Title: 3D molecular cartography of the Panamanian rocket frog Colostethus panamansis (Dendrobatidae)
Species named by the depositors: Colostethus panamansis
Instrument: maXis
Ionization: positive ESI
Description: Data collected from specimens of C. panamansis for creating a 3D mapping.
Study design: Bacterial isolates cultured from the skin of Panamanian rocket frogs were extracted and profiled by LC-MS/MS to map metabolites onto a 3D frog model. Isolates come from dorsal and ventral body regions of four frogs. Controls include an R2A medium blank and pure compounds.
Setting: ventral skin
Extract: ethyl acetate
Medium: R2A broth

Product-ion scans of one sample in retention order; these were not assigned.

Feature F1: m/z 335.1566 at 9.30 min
```
* 96.042,8
* 112.047,7
* 112.075,24
* 120.078,29
* 132.081,12
* 133.026,7
* 136.063,7
* 140.014,7
* 142.045,9
* 142.085,100
* 144.081,20
* 149.062,13
* 152.057,11
* 152.075,27
* 153.041,10
* 156.070,8
* 157.074,11
* 160.071,7
* 162.097,15
* 171.024,7
* 174.095,16
* 191.076,8
* 192.103,68
* 203.046,7
* 208.096,16
* 211.146,8
* 220.090,11
* 238.106,33
* 246.074,9
* 251.128,7
* 263.139,9
* 274.158,9
* 298.206,8
* 317.141,8
* 318.154,14
* 335.153,14
```

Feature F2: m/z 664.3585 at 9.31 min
```
* 130.046,3
* 136.063,6
* 147.076,16
* 148.072,4
* 158.096,4
* 169.131,8
* 170.137,3
* 171.072,4
* 174.054,4
* 183.152,4
* 187.107,6
* 211.142,3
* 212.096,5
* 225.121,5
* 227.102,8
* 229.152,22
* 239.149,5
* 244.129,100
* 245.133,16
* 247.116,4
* 294.185,3
* 306.150,3
* 307.131,4
* 319.153,4
* 322.175,8
* 323.181,4
* 326.222,4
* 348.075,7
* 360.121,4
* 369.177,4
* 376.128,4
* 393.244,5
* 421.246,4
* 440.247,12
* 441.243,5
* 622.030,5
```

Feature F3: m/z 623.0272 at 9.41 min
```
* 269.939,5
* 287.949,4
* 289.940,6
* 291.940,4
* 311.946,4
* 331.953,11
* 351.961,10
* 353.959,4
* 373.964,4
* 393.971,20
* 395.967,4
* 411.980,4
* 413.977,14
* 415.973,10
* 455.988,16
* 457.984,8
* 475.992,20
* 477.988,34
* 478.987,4
* 540.007,80
* 541.006,11
* 558.016,27
* 559.022,4
* 623.032,100
```

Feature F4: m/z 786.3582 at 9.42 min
```
* 136.078,2
* 183.152,2
* 185.091,4
* 213.086,60
* 214.091,6
* 229.155,100
* 230.158,12
* 238.116,3
* 247.109,4
* 275.104,2
* 284.125,34
* 285.130,4
* 300.193,4
* 372.163,4
* 487.182,31
* 488.186,7
* 494.263,4
* 512.272,11
* 513.270,4
* 530.228,2
* 558.219,14
* 559.224,5
```

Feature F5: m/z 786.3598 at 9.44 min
```
* 169.094,2
* 183.143,3
* 185.089,4
* 213.086,62
* 214.089,10
* 229.155,100
* 230.159,12
* 231.161,2
* 238.118,2
* 247.105,6
* 256.133,7
* 266.109,3
* 275.098,3
* 284.123,36
* 300.192,6
* 335.168,3
* 372.157,3
* 381.175,2
* 459.187,2
* 487.184,24
* 488.185,6
* 489.189,3
* 494.255,3
* 512.270,11
* 513.279,4
* 530.222,4
* 558.222,13
* 559.222,4
* 560.218,2
```

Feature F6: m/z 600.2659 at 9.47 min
```
* 102.055,19
* 129.065,6
* 137.067,3
* 145.060,3
* 150.058,11
* 170.136,2
* 181.097,46
* 182.102,7
* 189.093,3
* 191.084,7
* 197.128,79
* 198.130,8
* 201.128,3
* 209.092,72
* 210.095,12
* 211.107,7
* 215.139,44
* 226.113,3
* 243.136,7
* 244.136,4
* 263.141,18
* 264.143,5
* 292.130,4
* 310.142,17
* 311.145,5
* 338.136,100
* 339.137,17
* 392.191,5
* 405.219,6
* 406.208,3
* 409.178,3
* 423.221,37
* 424.222,6
* 451.217,10
* 452.217,3
* 600.264,3
```

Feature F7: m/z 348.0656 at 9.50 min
```
* 96.042,4
* 97.034,4
* 109.052,5
* 111.084,5
* 112.047,4
* 125.031,4
* 131.083,4
* 135.083,6
* 136.061,100
* 137.064,12
* 144.010,4
* 146.057,4
* 152.055,12
* 152.993,4
* 153.058,4
* 157.062,6
* 157.098,4
* 158.060,5
* 159.012,4
* 171.074,4
* 175.081,5
* 184.069,4
* 185.075,5
* 186.092,8
* 198.021,4
* 198.142,4
* 213.017,5
* 214.012,4
* 219.068,4
* 222.091,4
* 250.106,11
* 251.113,4
* 270.126,5
* 284.105,4
* 302.087,4
* 305.009,4
```

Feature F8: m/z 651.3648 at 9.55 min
```
* 126.056,8
* 136.063,20
* 137.049,5
* 141.056,6
* 152.058,5
* 167.119,9
* 176.992,7
* 183.147,18
* 187.106,9
* 189.087,4
* 195.112,10
* 197.131,8
* 211.141,14
* 216.037,6
* 229.147,4
* 233.155,6
* 237.089,6
* 263.109,4
* 280.203,23
* 281.207,5
* 296.171,4
* 308.194,13
* 309.197,6
* 312.162,6
* 312.193,7
* 322.171,20
* 326.206,10
* 330.203,21
* 406.216,5
* 408.195,4
* 409.249,10
* 415.176,5
* 419.237,5
* 427.253,100
* 428.262,16
* 505.330,6
```

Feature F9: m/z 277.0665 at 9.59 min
```
* 106.086,10
* 107.092,6
* 108.046,21
* 109.030,28
* 114.066,7
* 120.079,13
* 124.090,18
* 127.037,11
* 129.051,7
* 148.034,6
* 155.032,6
* 156.007,11
* 156.037,6
* 162.092,9
* 166.089,7
* 177.073,7
* 183.026,8
* 184.076,13
* 186.032,10
* 192.033,7
* 200.061,7
* 202.050,10
* 203.105,7
* 204.042,16
* 211.016,8
* 212.084,9
* 213.108,6
* 218.114,6
* 228.125,7
* 231.121,7
* 256.257,9
* 257.263,9
* 262.135,7
* 274.274,37
* 275.219,7
* 275.276,100
```

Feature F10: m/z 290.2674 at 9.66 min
```
* 95.087,9
* 105.045,7
* 106.036,8
* 111.028,7
* 111.042,13
* 118.087,7
* 121.058,6
* 123.986,6
* 127.036,9
* 128.070,5
* 128.111,5
* 129.112,10
* 130.106,8
* 147.046,9
* 148.066,6
* 150.067,17
* 156.047,5
* 158.064,6
* 160.049,6
* 173.073,6
* 177.078,7
* 178.065,23
* 183.030,5
* 184.002,6
* 185.119,8
* 202.049,6
* 203.057,6
* 207.026,8
* 211.036,9
* 227.061,6
* 228.228,6
* 237.149,8
* 242.247,100
* 243.253,7
* 245.143,12
* 290.271,49
```

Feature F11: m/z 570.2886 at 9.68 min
```
* 97.030,6
* 127.091,5
* 136.062,86
* 137.048,6
* 143.078,4
* 145.812,4
* 147.114,4
* 152.057,6
* 153.062,4
* 167.082,4
* 183.110,9
* 187.118,4
* 191.054,4
* 195.113,5
* 211.111,7
* 213.119,6
* 223.916,4
* 225.125,12
* 227.066,21
* 230.111,22
* 231.112,8
* 235.103,4
* 241.110,4
* 244.132,6
* 248.112,5
* 263.136,95
* 263.207,4
* 264.140,8
* 308.162,8
* 342.246,4
* 344.121,4
* 360.194,100
* 361.197,9
* 378.164,5
* 382.150,4
* 420.165,4
```

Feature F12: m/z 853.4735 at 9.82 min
```
* 133.059,5
* 171.066,6
* 183.148,100
* 184.152,20
* 198.131,5
* 200.078,5
* 211.145,40
* 217.090,5
* 217.133,8
* 229.150,10
* 231.167,9
* 247.123,5
* 266.113,44
* 286.140,4
* 287.084,8
* 324.233,6
* 336.117,4
* 385.187,80
* 386.187,11
* 413.182,64
* 414.188,23
* 416.127,7
* 424.242,5
* 427.283,5
* 441.311,34
* 482.234,14
* 510.239,48
* 511.233,13
* 512.235,7
* 595.328,41
* 596.323,25
* 623.314,53
* 624.329,14
* 628.266,6
* 629.289,4
* 737.436,12
```

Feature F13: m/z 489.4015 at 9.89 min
```
* 105.068,8
* 135.058,6
* 170.061,6
* 180.104,6
* 183.078,6
* 183.141,9
* 189.036,7
* 197.144,5
* 199.074,8
* 199.104,9
* 201.117,8
* 213.021,6
* 215.081,6
* 217.094,15
* 228.106,7
* 233.044,6
* 247.132,11
* 249.076,5
* 250.075,6
* 252.086,7
* 254.115,6
* 262.013,6
* 301.048,6
* 307.138,5
* 374.854,7
* 376.058,5
* 380.180,8
* 385.106,6
* 389.142,5
* 434.199,5
* 442.347,6
* 444.350,100
* 445.353,30
* 446.349,13
* 456.196,5
* 489.407,53
```

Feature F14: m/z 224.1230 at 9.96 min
```
* 102.985,18
* 105.072,22
* 111.049,16
* 120.993,77
* 132.009,50
* 135.093,21
* 136.111,18
* 152.074,22
* 162.118,15
* 164.953,15
* 164.986,28
* 166.097,17
* 176.053,20
* 178.016,100
* 179.021,18
* 187.971,19
* 191.000,63
* 207.039,51
* 208.029,17
* 209.032,34
* 210.016,16
```

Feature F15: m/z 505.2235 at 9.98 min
```
* 102.056,26
* 110.090,9
* 114.054,9
* 120.084,21
* 121.041,8
* 121.084,8
* 131.982,9
* 141.098,28
* 142.049,9
* 155.080,14
* 156.080,8
* 158.084,9
* 158.123,10
* 159.087,8
* 160.112,11
* 166.087,18
* 167.100,8
* 178.001,8
* 178.099,8
* 182.089,17
* 190.082,10
* 196.135,13
* 199.070,8
* 211.108,100
* 212.110,16
* 227.114,10
* 228.080,8
* 252.119,8
* 267.115,8
* 283.166,9
* 287.072,10
* 295.143,8
* 335.151,9
* 385.154,9
* 444.351,34
* 469.291,8
```

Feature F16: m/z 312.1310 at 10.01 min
```
* 99.043,7
* 109.033,11
* 113.032,7
* 130.086,8
* 136.048,7
* 146.060,7
* 149.092,11
* 156.078,18
* 159.059,6
* 166.049,6
* 170.072,7
* 179.038,10
* 180.073,7
* 183.177,6
* 185.014,10
* 188.072,14
* 195.104,8
* 196.087,7
* 198.114,6
* 199.142,10
* 205.094,7
* 207.031,7
* 210.106,9
* 211.023,6
* 211.113,7
* 222.081,10
* 223.078,9
* 228.111,7
* 233.167,8
* 247.135,7
* 252.026,6
* 253.160,8
* 266.132,7
* 295.107,100
* 298.047,14
* 312.129,8
```

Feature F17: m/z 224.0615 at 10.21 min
```
* 108.046,49
* 121.087,31
* 137.075,79
* 139.088,24
* 141.068,33
* 164.968,25
* 169.032,67
* 171.032,27
* 179.118,25
* 181.095,34
* 181.138,34
* 183.075,23
* 190.997,39
* 192.997,62
* 207.033,90
* 209.011,100
* 210.010,27
* 210.985,25
* 211.004,40
```

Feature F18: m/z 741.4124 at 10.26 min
```
* 120.081,9
* 156.076,13
* 163.057,7
* 171.086,8
* 183.146,14
* 209.061,7
* 209.114,7
* 227.118,11
* 245.092,7
* 254.907,7
* 255.113,26
* 256.113,10
* 279.140,9
* 283.107,100
* 284.109,26
* 302.113,9
* 309.201,10
* 329.185,7
* 348.127,7
* 351.183,7
* 352.037,7
* 380.161,70
* 381.165,32
* 404.148,8
* 417.146,12
* 436.241,10
* 437.200,8
* 441.299,9
* 465.249,13
* 493.246,27
* 494.251,11
* 556.225,8
* 603.541,14
* 604.539,10
* 606.307,8
* 738.342,9
```

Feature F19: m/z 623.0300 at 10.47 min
```
* 125.992,3
* 248.981,3
* 269.935,4
* 287.947,4
* 288.928,3
* 289.941,7
* 290.928,4
* 309.956,4
* 331.957,7
* 351.958,7
* 352.946,3
* 353.958,4
* 371.966,4
* 373.963,5
* 393.969,19
* 395.970,5
* 413.976,12
* 415.971,9
* 455.988,17
* 457.984,5
* 475.996,16
* 477.988,33
* 478.990,4
* 540.005,76
* 541.009,10
* 558.014,25
* 559.026,4
* 623.034,100
```

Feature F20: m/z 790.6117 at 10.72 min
```
* 121.102,9
* 135.116,19
* 137.128,9
* 149.130,18
* 150.055,100
* 151.060,21
* 161.132,10
* 162.055,6
* 163.145,7
* 177.162,21
* 189.170,6
* 190.087,22
* 191.180,14
* 203.177,18
* 217.198,10
* 219.213,6
* 230.113,6
* 245.223,7
* 286.181,12
* 341.318,13
* 342.243,8
* 343.249,6
* 354.247,7
* 367.240,9
* 410.303,14
* 422.303,13
* 464.353,6
* 490.371,7
* 532.420,10
* 533.411,6
* 546.443,8
* 664.531,12
* 682.562,31
* 683.559,23
* 684.557,6
* 700.564,8
```

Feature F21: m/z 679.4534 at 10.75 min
```
* 102.096,6
* 148.998,5
* 160.049,6
* 165.059,5
* 171.075,6
* 175.124,5
* 182.088,4
* 193.081,8
* 209.121,7
* 221.107,4
* 267.041,5
* 275.110,4
* 292.195,7
* 297.011,4
* 313.207,5
* 315.126,8
* 335.220,7
* 348.082,4
* 352.042,4
* 358.131,4
* 367.157,5
* 367.284,5
* 373.097,5
* 382.297,5
* 387.163,4
* 387.324,5
* 400.152,4
* 437.279,5
* 513.247,5
* 514.209,4
* 569.232,5
* 586.262,5
* 622.014,4
* 633.761,4
* 677.316,5
* 679.460,100
```

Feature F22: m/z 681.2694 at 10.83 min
```
* 125.058,7
* 174.085,6
* 178.981,6
* 190.989,5
* 191.113,6
* 219.074,6
* 237.110,6
* 241.074,7
* 256.176,6
* 267.108,11
* 271.830,7
* 273.131,6
* 278.203,5
* 315.140,15
* 317.193,6
* 330.275,6
* 333.197,9
* 335.222,7
* 336.227,6
* 337.238,9
* 338.236,6
* 349.072,6
* 351.215,6
* 354.053,9
* 368.018,7
* 388.077,7
* 388.189,6
* 451.088,6
* 496.153,6
* 565.195,7
* 566.194,7
* 591.285,17
* 635.284,9
* 678.444,6
* 679.470,16
* 681.268,100
```

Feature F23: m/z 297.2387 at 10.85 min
```
* 106.071,7
* 133.073,7
* 135.118,7
* 147.118,12
* 151.116,6
* 151.146,9
* 157.106,6
* 159.117,5
* 161.131,6
* 165.068,10
* 184.056,6
* 191.042,5
* 209.095,8
* 221.191,8
* 223.029,9
* 225.040,21
* 226.044,6
* 227.032,11
* 248.987,10
* 249.157,6
* 250.114,6
* 252.119,5
* 265.019,20
* 266.892,6
* 266.998,39
* 268.003,7
* 268.996,12
* 271.112,6
* 281.050,39
* 282.049,7
* 283.030,100
* 283.279,6
* 284.032,19
* 285.027,9
* 295.187,5
* 295.216,6
```

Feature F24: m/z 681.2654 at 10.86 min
```
* 118.095,8
* 121.056,6
* 138.069,6
* 152.033,6
* 175.124,6
* 176.971,6
* 226.220,7
* 234.080,6
* 255.105,7
* 259.142,6
* 277.177,7
* 309.071,6
* 321.234,7
* 347.224,5
* 360.094,7
* 363.198,8
* 365.142,10
* 367.201,10
* 371.191,8
* 377.225,7
* 394.089,6
* 399.147,6
* 402.053,5
* 404.190,6
* 437.199,7
* 511.097,6
* 538.972,6
* 590.252,7
* 591.271,14
* 635.271,8
* 645.512,5
* 678.460,7
* 679.235,6
* 679.319,6
* 679.476,11
* 681.270,100
```

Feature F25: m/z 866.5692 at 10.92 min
```
* 114.054,3
* 115.073,3
* 140.070,4
* 141.053,3
* 184.024,3
* 188.090,5
* 206.107,6
* 218.095,3
* 220.037,6
* 239.250,3
* 247.029,4
* 256.163,3
* 263.118,3
* 273.116,3
* 279.004,3
* 292.043,3
* 324.279,3
* 338.059,3
* 365.123,3
* 415.158,3
* 439.200,3
* 457.190,3
* 475.116,4
* 494.262,3
* 503.061,3
* 549.488,3
* 558.212,4
* 561.486,5
* 563.500,100
* 564.505,21
* 565.507,12
* 715.293,3
* 725.269,3
* 780.530,3
* 782.537,4
* 849.540,3
```

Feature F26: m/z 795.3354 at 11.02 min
```
* 127.039,4
* 171.068,5
* 173.083,4
* 229.101,4
* 262.121,4
* 277.099,4
* 285.129,5
* 286.170,4
* 291.059,4
* 333.104,4
* 339.170,4
* 340.252,4
* 371.191,4
* 376.226,4
* 380.027,4
* 387.066,4
* 387.187,4
* 402.221,5
* 413.247,4
* 419.158,4
* 420.154,4
* 460.992,4
* 461.076,4
* 479.217,7
* 479.260,5
* 495.152,4
* 503.077,4
* 537.303,4
* 565.269,4
* 596.213,4
* 692.359,4
* 704.346,4
* 705.356,10
* 749.325,10
* 750.341,6
* 795.335,100
```

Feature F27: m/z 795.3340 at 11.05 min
```
* 114.030,7
* 115.075,8
* 133.059,8
* 136.062,8
* 181.085,9
* 187.109,7
* 193.101,7
* 233.221,6
* 237.061,8
* 247.015,11
* 254.077,6
* 262.994,6
* 274.247,8
* 307.068,9
* 309.236,8
* 319.233,7
* 324.145,8
* 351.193,9
* 359.202,7
* 437.148,7
* 437.189,7
* 438.233,7
* 462.096,8
* 465.336,6
* 523.466,7
* 562.285,7
* 577.520,6
* 606.211,7
* 632.301,7
* 675.293,7
* 705.339,6
* 705.384,8
* 749.342,10
* 792.333,6
* 793.341,10
* 795.342,100
```

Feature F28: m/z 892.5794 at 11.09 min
```
* 97.104,9
* 109.103,9
* 118.084,7
* 153.074,5
* 154.119,6
* 188.092,7
* 207.228,7
* 228.095,6
* 231.183,7
* 247.023,7
* 250.051,9
* 265.250,11
* 294.278,6
* 301.087,6
* 304.075,10
* 327.076,6
* 429.206,6
* 446.094,6
* 451.087,5
* 453.216,7
* 479.229,6
* 543.265,6
* 558.299,7
* 559.506,6
* 566.144,7
* 568.118,7
* 589.333,7
* 589.519,100
* 590.516,47
* 590.577,10
* 591.493,9
* 591.542,10
* 603.531,8
* 725.473,6
* 729.317,6
* 763.304,6
```

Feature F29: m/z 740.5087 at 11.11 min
```
* 95.090,7
* 111.077,8
* 120.963,17
* 123.117,14
* 164.009,37
* 164.923,6
* 167.124,7
* 177.012,8
* 202.072,7
* 210.195,7
* 239.060,8
* 307.147,7
* 338.132,7
* 357.155,7
* 364.223,6
* 415.221,9
* 419.067,7
* 423.136,6
* 426.098,10
* 445.005,9
* 456.251,8
* 483.233,7
* 575.500,17
* 576.491,8
* 577.527,13
* 578.537,9
* 599.492,19
* 600.504,13
* 603.535,100
* 697.247,7
* 705.438,7
* 723.370,7
* 737.494,9
* 738.300,7
* 738.504,14
* 740.510,24
```

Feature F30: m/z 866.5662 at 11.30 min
```
* 95.064,4
* 115.076,3
* 121.133,3
* 188.097,8
* 197.136,4
* 206.099,7
* 207.108,3
* 209.141,3
* 220.037,18
* 223.060,3
* 234.185,3
* 235.088,3
* 235.107,3
* 237.220,3
* 286.072,4
* 304.083,3
* 313.267,5
* 316.100,3
* 317.124,3
* 353.271,4
* 368.126,4
* 401.146,3
* 403.271,4
* 419.361,3
* 450.156,3
* 494.144,3
* 511.271,3
* 559.514,3
* 561.470,3
* 562.478,5
* 563.362,5
* 563.504,100
* 564.506,30
* 565.515,18
* 603.742,4
* 825.419,3
```

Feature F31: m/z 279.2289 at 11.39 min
```
* 95.051,5
* 95.084,3
* 98.038,6
* 99.044,3
* 107.082,5
* 109.099,5
* 117.063,3
* 121.026,11
* 125.089,4
* 149.023,100
* 150.027,15
* 150.105,3
* 157.058,4
* 165.099,3
* 167.036,4
* 167.082,3
* 178.079,3
* 188.053,3
* 191.087,4
* 218.112,5
* 219.093,3
* 221.187,3
* 222.184,3
* 233.127,3
* 233.203,4
* 235.111,5
* 236.161,3
* 258.999,3
* 263.212,4
```

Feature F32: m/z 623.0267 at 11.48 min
```
* 125.993,4
* 245.936,4
* 269.934,5
* 289.943,9
* 291.936,6
* 331.954,12
* 333.960,4
* 351.962,11
* 353.958,5
* 393.972,24
* 413.975,9
* 415.975,16
* 455.986,15
* 457.979,6
* 475.995,24
* 477.989,33
* 478.976,4
* 540.006,87
* 541.009,14
* 558.013,31
* 559.021,3
* 623.034,100
```

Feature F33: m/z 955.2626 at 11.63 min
```
* 103.074,8
* 129.053,6
* 135.033,5
* 145.051,13
* 147.100,9
* 225.073,6
* 284.158,5
* 297.182,7
* 299.258,96
* 300.262,19
* 369.255,5
* 369.335,100
* 370.337,21
* 373.964,5
* 388.143,8
* 400.099,6
* 407.151,5
* 408.168,5
* 423.195,7
* 440.241,5
* 455.167,6
* 463.011,5
* 503.320,6
* 537.213,7
* 547.137,6
* 552.872,6
* 554.014,76
* 554.999,14
* 577.521,12
* 593.550,62
* 594.463,5
* 594.554,39
* 597.291,6
* 642.058,6
* 643.079,6
* 953.357,5
```

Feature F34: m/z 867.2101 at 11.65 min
```
* 104.991,3
* 111.080,3
* 131.007,3
* 147.100,12
* 163.148,3
* 188.090,4
* 191.129,4
* 207.104,3
* 213.173,3
* 220.037,6
* 221.134,2
* 233.218,3
* 300.289,2
* 304.082,4
* 313.271,3
* 443.246,2
* 530.274,3
* 554.008,100
* 555.008,13
* 555.608,3
* 556.021,5
* 561.505,4
* 563.506,77
* 564.508,41
* 565.500,6
* 566.516,3
* 587.555,4
* 600.232,2
* 642.064,5
* 643.091,3
* 688.094,2
* 848.566,3
* 850.181,4
* 865.388,3
* 865.667,3
* 867.215,15
```

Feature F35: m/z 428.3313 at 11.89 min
```
* 100.078,35
* 123.075,52
* 124.064,34
* 133.100,43
* 137.090,53
* 145.099,35
* 147.116,41
* 154.072,36
* 154.133,33
* 162.137,33
* 164.102,34
* 168.806,36
* 173.101,32
* 173.994,30
* 205.199,33
* 211.037,31
* 212.199,29
* 218.108,31
* 222.198,33
* 239.979,33
* 240.034,33
* 242.093,32
* 245.059,40
* 246.074,42
* 281.092,44
* 300.262,34
* 309.333,33
* 315.106,38
* 319.302,100
* 320.295,55
* 355.320,33
* 355.996,32
* 359.099,35
* 381.285,31
* 385.241,39
* 388.205,35
```

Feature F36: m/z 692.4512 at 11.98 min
```
* 102.978,4
* 103.039,10
* 109.108,5
* 115.083,4
* 123.117,9
* 127.083,4
* 131.069,4
* 137.135,6
* 147.064,6
* 147.083,4
* 163.113,5
* 174.976,4
* 175.154,4
* 177.112,5
* 219.128,4
* 233.073,4
* 235.112,4
* 239.234,10
* 247.206,10
* 280.262,5
* 282.279,5
* 291.229,21
* 313.279,4
* 373.217,4
* 379.184,3
* 380.286,5
* 407.182,5
* 527.239,4
* 549.487,100
* 550.493,32
* 551.501,38
* 551.595,4
* 552.509,17
* 553.514,7
* 689.481,6
* 692.448,16
```

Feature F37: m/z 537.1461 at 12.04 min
```
* 121.127,6
* 131.091,5
* 209.022,5
* 223.064,28
* 224.070,13
* 225.045,23
* 225.128,5
* 241.072,6
* 261.134,5
* 268.996,5
* 269.974,5
* 281.052,7
* 281.291,20
* 282.279,100
* 283.036,7
* 283.281,20
* 284.301,5
* 285.006,42
* 286.015,9
* 293.046,6
* 299.063,19
* 299.305,6
* 300.061,9
* 303.023,11
* 304.024,5
* 329.078,5
* 355.068,28
* 356.077,10
* 357.068,10
* 359.024,9
* 373.089,6
* 461.279,24
* 462.282,9
* 485.313,5
* 535.180,5
* 535.296,10
```

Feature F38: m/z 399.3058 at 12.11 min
```
* 99.041,3
* 118.909,5
* 123.114,3
* 135.001,2
* 135.117,5
* 138.102,3
* 154.873,4
* 156.123,3
* 159.040,3
* 167.078,3
* 174.075,3
* 190.991,2
* 194.072,3
* 207.084,3
* 208.106,3
* 219.100,3
* 240.081,3
* 245.071,2
* 251.192,3
* 255.095,2
* 269.095,2
* 283.211,3
* 291.174,6
* 292.181,4
* 336.230,15
* 337.149,3
* 341.174,4
* 345.237,3
* 349.139,3
* 363.306,3
* 371.941,3
* 376.975,2
* 380.069,3
* 397.141,3
* 397.323,4
* 399.309,100
```

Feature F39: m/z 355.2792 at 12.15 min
```
* 103.071,8
* 123.118,6
* 142.087,7
* 143.091,9
* 146.053,6
* 153.122,9
* 158.997,6
* 160.024,6
* 174.056,8
* 177.068,8
* 177.142,10
* 181.082,5
* 207.121,7
* 208.109,5
* 214.070,6
* 228.989,6
* 231.034,5
* 231.158,6
* 246.075,9
* 251.075,7
* 268.159,5
* 269.112,6
* 269.198,7
* 309.134,11
* 310.145,11
* 330.156,6
* 338.336,5
* 340.291,7
* 353.248,6
* 355.283,100
```

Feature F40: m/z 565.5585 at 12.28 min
```
* 107.084,4
* 126.087,5
* 144.097,4
* 184.103,4
* 198.132,5
* 211.101,4
* 241.057,4
* 253.983,4
* 264.158,6
* 265.210,4
* 268.202,5
* 281.294,12
* 282.278,99
* 283.249,6
* 283.278,21
* 284.294,11
* 299.308,19
* 300.309,6
* 303.057,4
* 309.324,17
* 310.054,5
* 310.113,6
* 310.309,100
* 311.313,12
* 312.312,7
* 319.126,4
* 327.332,17
* 328.335,5
* 338.344,6
* 341.934,4
* 390.199,4
* 412.218,4
* 435.138,5
* 441.205,4
* 446.217,4
* 530.270,4
```
